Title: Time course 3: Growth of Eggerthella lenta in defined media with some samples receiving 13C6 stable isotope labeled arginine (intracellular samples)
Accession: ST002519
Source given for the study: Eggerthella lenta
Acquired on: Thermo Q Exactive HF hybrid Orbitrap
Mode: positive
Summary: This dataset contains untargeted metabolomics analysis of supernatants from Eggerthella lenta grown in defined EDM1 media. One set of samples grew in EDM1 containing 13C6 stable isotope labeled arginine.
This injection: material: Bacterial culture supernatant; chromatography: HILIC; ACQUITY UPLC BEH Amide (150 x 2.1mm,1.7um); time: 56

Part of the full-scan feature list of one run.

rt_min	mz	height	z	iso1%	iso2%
8.69	214.0536	8.0e4	-	-	-
8.69	218.1534	4.9e4	-	-	-
8.71	131.0534	4.4e5	-	-	-
8.71	102.0551	3.8e5	-	-	-
8.71	214.1487	2.7e5	-	-	-
8.71	192.0242	2.2e5	1	22	-
8.71	240.1755	1.8e5	-	-	-
8.71	349.0336	1.1e5	-	-	-
8.71	243.0061	7.6e4	-	-	-
8.71	214.0706	4.1e5	1	10	-
8.71	196.1616	2.6e5	-	-	-
8.71	198.1769	2.5e5	-	-	-
8.71	88.0758	2.0e5	-	-	-
8.71	215.0807	9.2e4	-	-	-
8.71	196.1520	7.8e4	-	-	-
8.71	269.9681	4.2e4	-	-	-
8.71	190.1231	4.0e4	-	-	-
8.72	106.0500	4.4e5	-	-	-
8.72	121.0863	5.4e4	-	-	-
8.73	305.2286	4.6e5	-	-	-
8.73	226.0871	1.5e5	-	-	-
8.73	258.1714	9.9e4	-	-	-
8.73	241.1728	4.5e4	-	-	-
8.73	136.0217	4.5e4	-	-	-
8.75	383.2144	5.2e4	-	-	-
8.76	119.0718	7.3e5	-	-	-
8.76	117.0844	5.5e5	-	-	-
8.76	166.0937	4.3e5	-	-	-
8.76	135.1144	3.9e5	-	-	-
8.76	113.0710	3.7e5	-	-	-
8.76	163.0900	3.4e5	-	-	-
8.76	70.0652	3.1e5	-	-	-
8.76	361.2323	2.7e5	-	-	-
8.76	142.0040	2.5e5	-	-	-
8.76	147.0863	2.3e5	-	-	-
8.76	90.0735	1.8e5	-	-	-
8.76	365.2440	1.4e5	-	-	-
8.76	114.0550	1.2e5	-	-	-
8.76	90.8082	1.2e5	-	-	-
8.76	167.0897	1.1e5	-	-	-
8.76	114.0744	9.9e4	-	-	-
8.76	119.0856	9.7e4	-	-	-
8.76	90.8100	9.0e4	-	-	-
8.76	103.0768	7.7e4	-	-	-
8.76	196.1523	7.5e4	-	-	-
8.76	192.1019	7.4e4	-	-	-
8.76	185.1143	7.0e4	-	-	-
8.76	166.0975	6.6e4	-	-	-
8.76	233.1221	6.5e4	-	-	-
8.76	195.1225	6.2e4	-	-	-
8.76	232.1140	6.1e4	-	-	-
8.76	148.0703	5.9e4	-	-	-
8.76	214.0445	5.8e4	-	-	-
8.76	600.2753	5.2e4	-	-	-
8.76	163.1097	4.8e4	-	-	-
8.76	136.0983	4.6e4	-	-	-
8.76	142.0006	4.5e4	-	-	-
8.78	115.0867	7.1e5	-	-	-
8.78	364.2352	1.9e5	-	-	-
8.78	182.8155	1.3e5	-	-	-
8.78	181.4346	1.2e5	-	-	-
8.78	356.2157	9.3e4	-	-	-
8.78	102.0930	7.5e4	-	-	-
8.78	220.1703	5.6e4	-	-	-
8.78	136.1224	5.2e4	-	-	-
8.78	133.0973	5.1e4	-	-	-
8.78	218.0912	5.0e4	-	-	-
8.78	214.1325	5.0e4	-	-	-
8.78	202.0986	4.5e4	-	-	-
8.78	101.0613	4.5e4	-	-	-
8.78	178.0356	4.2e4	-	-	-
8.78	462.1475	3.9e4	-	-	-
8.78	417.1585	2.1e5	-	-	-
8.78	598.2739	1.1e5	-	-	-
8.78	197.1677	8.2e4	-	-	-
8.79	597.2684	9.7e4	-	-	-
8.79	620.2563	7.1e4	-	-	-
8.80	384.2176	4.4e5	-	-	-
8.80	214.0300	2.8e5	-	-	-
8.80	379.2011	2.5e5	1	33	-
8.80	214.0603	1.2e5	-	-	-
8.80	205.1019	9.9e4	-	-	-
8.80	416.1517	9.6e4	-	-	-
8.80	159.1211	7.9e4	-	-	-
8.80	78.0422	6.0e4	-	-	-
8.80	386.2185	5.4e4	-	-	-
8.81	198.0850	4.2e5	-	-	-
8.81	199.0884	1.8e5	-	-	-
8.81	219.0761	1.1e5	-	-	-
8.81	215.1755	7.7e4	-	-	-
8.81	239.1260	6.3e4	-	-	-
8.81	619.2508	5.2e4	-	-	-
8.82	407.2035	7.1e4	-	-	-
8.82	281.0405	6.3e4	-	-	-
8.82	253.1740	5.5e4	-	-	-
8.82	211.1858	5.3e4	-	-	-
8.82	214.2106	4.2e4	-	-	-
8.83	175.1191	4.2e5	-	-	-
8.83	277.0693	1.5e5	-	-	-
8.83	131.1293	1.3e5	-	-	-
8.83	222.0774	9.8e4	-	-	-
8.83	208.1564	6.9e4	-	-	-
8.83	439.1405	5.3e4	-	-	-
8.83	136.1460	4.4e4	-	-	-
8.84	106.0500	1.6e5	-	-	-
8.84	219.0481	5.7e4	-	-	-
8.84	236.0427	5.6e4	-	-	-
8.84	200.0744	5.0e4	-	-	-
8.84	181.1389	4.3e4	-	-	-
8.86	90.0551	5.0e5	-	-	-
8.86	95.0492	2.8e5	-	-	-
8.86	226.0871	2.2e5	-	-	-
8.86	105.0449	1.9e5	-	-	-
8.86	200.1917	8.4e4	-	-	-
8.86	214.0478	6.4e4	-	-	-
8.86	196.2189	5.7e4	-	-	-
8.86	133.0319	4.8e4	-	-	-
8.87	142.0864	2.0e5	1	9	-
8.87	304.0301	8.5e4	-	-	-
8.87	152.0475	7.9e4	-	-	-
8.87	250.1779	4.4e4	-	-	-
8.87	101.1074	4.0e4	-	-	-
8.87	196.1804	1.9e5	-	-	-
8.87	214.1365	6.2e4	-	-	-
8.87	198.1950	5.1e4	-	-	-
8.88	214.0569	8.5e4	-	-	-
8.88	196.1190	6.1e4	-	-	-
8.88	172.1528	5.9e4	-	-	-
8.89	73.0761	5.6e4	-	-	-
8.90	115.0867	6.6e5	-	-	-
8.90	214.1452	3.1e5	-	-	-
8.90	210.1743	1.5e5	-	-	-
8.90	215.0803	9.9e4	-	-	-
8.90	182.1905	5.0e4	-	-	-
8.90	195.1228	4.9e4	-	-	-
8.90	215.0756	4.2e4	-	-	-
8.92	203.1502	1.7e5	-	-	-
8.94	214.0354	2.0e5	-	-	-
8.94	100.1122	1.6e5	-	-	-
8.94	214.0531	7.9e4	-	-	-
8.95	214.1492	3.3e5	-	-	-
8.95	88.0758	2.1e5	-	-	-
8.95	192.1383	1.6e5	-	-	-
8.95	215.1046	9.6e4	-	-	-
8.95	96.0444	6.6e4	-	-	-
8.95	198.1962	6.5e4	-	-	-
8.95	213.9742	4.9e4	-	-	-
8.95	228.2321	4.3e4	-	-	-
8.95	139.9634	4.2e4	-	-	-
8.96	95.0492	2.8e5	-	-	-
8.96	196.1870	5.1e4	-	-	-
8.97	494.8124	1.6e5	-	-	-
8.97	228.1967	1.6e5	-	-	-
8.97	231.1030	7.9e4	-	-	-
8.97	138.9955	5.7e4	-	-	-
8.97	158.9616	4.4e4	-	-	-
8.97	303.8843	4.3e4	-	-	-
8.98	108.1399	4.0e5	-	-	-
8.98	87.0918	2.7e5	-	-	-
8.98	113.9638	9.7e4	-	-	-
8.98	197.1683	8.9e4	-	-	-
8.98	214.2054	5.5e4	-	-	-
8.98	216.0734	5.1e4	-	-	-
8.98	145.9546	4.2e4	-	-	-
8.99	214.0705	3.3e5	-	-	-
8.99	214.1191	1.0e5	-	-	-
8.99	196.1519	6.3e4	-	-	-
8.99	159.0267	5.1e4	-	-	-
8.99	89.1073	4.7e4	-	-	-
9.01	196.1204	6.4e4	-	-	-
9.01	218.1535	5.5e4	-	-	-
9.01	248.1798	4.9e4	-	-	-
9.01	304.8939	4.3e4	-	-	-
9.02	60.0446	3.9e5	1	5	-
9.02	95.0492	3.0e5	-	-	-
9.02	196.1802	1.7e5	-	-	-
9.02	114.0663	1.4e5	-	-	-
9.02	214.9777	8.9e4	-	-	-
9.02	213.2072	8.8e4	-	-	-
9.02	234.1153	6.3e4	-	-	-
9.02	107.9668	5.8e4	-	-	-
9.03	196.1656	4.5e5	-	-	-
9.03	214.0321	3.6e5	1	12	-
9.03	198.1770	2.5e5	-	-	-
9.03	231.1109	1.6e5	-	-	-
9.03	140.9959	8.4e4	-	-	-
9.03	157.0837	7.0e4	-	-	-
9.03	220.8916	6.1e4	-	-	-
9.03	140.9618	5.3e4	-	-	-
9.03	371.3162	5.2e4	-	-	-
9.03	199.9754	4.6e4	-	-	-
9.04	198.1813	1.6e5	-	-	-
9.04	216.0808	1.1e5	-	-	-
9.04	64.0159	7.7e4	-	-	-
9.04	180.9897	4.5e4	-	-	-
9.05	222.1662	2.3e5	-	-	-
9.05	111.5865	5.9e4	-	-	-
9.05	325.0440	4.8e4	-	-	-
9.06	60.0446	3.6e5	-	-	-
9.06	197.1681	1.1e5	-	-	-
